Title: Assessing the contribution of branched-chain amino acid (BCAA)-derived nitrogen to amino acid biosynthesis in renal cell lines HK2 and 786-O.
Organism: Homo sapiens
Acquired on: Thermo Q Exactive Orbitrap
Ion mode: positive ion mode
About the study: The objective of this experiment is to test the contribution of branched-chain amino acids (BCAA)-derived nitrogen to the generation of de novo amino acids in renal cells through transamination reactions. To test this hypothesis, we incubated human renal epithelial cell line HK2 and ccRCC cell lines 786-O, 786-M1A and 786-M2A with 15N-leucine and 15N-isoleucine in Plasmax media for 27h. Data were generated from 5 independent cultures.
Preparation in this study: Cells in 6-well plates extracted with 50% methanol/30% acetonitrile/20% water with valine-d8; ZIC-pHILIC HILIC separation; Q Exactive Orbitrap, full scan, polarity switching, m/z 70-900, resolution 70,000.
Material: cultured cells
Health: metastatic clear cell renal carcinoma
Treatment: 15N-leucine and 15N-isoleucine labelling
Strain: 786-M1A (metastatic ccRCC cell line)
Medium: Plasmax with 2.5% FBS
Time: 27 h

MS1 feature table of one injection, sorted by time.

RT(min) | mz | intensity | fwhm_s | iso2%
6.62 | 198.185 | 1.4e5 | 28 | -
6.62 | 242.157 | 1.2e5 | 14 | -
6.62 | 257.148 | 1.1e5 | 14 | -
6.62 | 196.864 | 1.0e5 | 7 | -
6.62 | 336.309 | 9.4e4 | 12 | -
6.62 | 262.143 | 9.1e4 | 15 | -
6.62 | 225.122 | 8.6e4 | 11 | -
6.62 | 142.116 | 8.4e4 | 10 | -
6.64 | 212.105 | 2.6e5 | 26 | -
6.64 | 165.113 | 1.4e5 | 27 | -
6.64 | 105.074 | 1.0e5 | 11 | -
6.64 | 462.145 | 9.5e4 | 20 | -
6.64 | 170.096 | 8.5e4 | 19 | -
6.66 | 212.084 | 2.5e5 | 24 | -
6.66 | 146.081 | 1.3e5 | 20 | -
6.66 | 223.096 | 1.1e5 | 10 | -
6.66 | 247.166 | 1.1e5 | 14 | -
6.66 | 584.471 | 1.1e5 | 10 | -
6.68 | 193.133 | 1.8e5 | 23 | -
6.68 | 204.086 | 1.5e5 | 19 | -
6.68 | 341.007 | 1.5e5 | 22 | -
6.68 | 614.481 | 1.1e5 | 23 | -
6.68 | 398.004 | 1.0e5 | 11 | -
6.68 | 180.086 | 9.7e4 | 15 | -
6.70 | 114.127 | 3.0e5 | 16 | -
6.70 | 166.097 | 1.7e5 | 24 | -
6.70 | 346.998 | 1.3e5 | 6 | -
6.70 | 212.125 | 1.2e5 | 13 | -
6.70 | 264.158 | 8.7e4 | 15 | -
6.70 | 439.380 | 8.6e4 | 19 | -
6.72 | 200.007 | 1.7e5 | 40 | -
6.72 | 507.043 | 9.8e4 | 9 | -
6.72 | 548.064 | 9.7e4 | 25 | -
6.72 | 300.200 | 9.6e4 | 16 | -
6.74 | 212.086 | 2.4e5 | 16 | -
6.74 | 158.980 | 1.2e5 | 13 | -
6.74 | 341.043 | 1.1e5 | 28 | -
6.74 | 117.090 | 1.0e5 | 18 | -
6.74 | 712.030 | 8.7e4 | 11 | -
6.76 | 212.062 | 1.3e5 | 8 | -
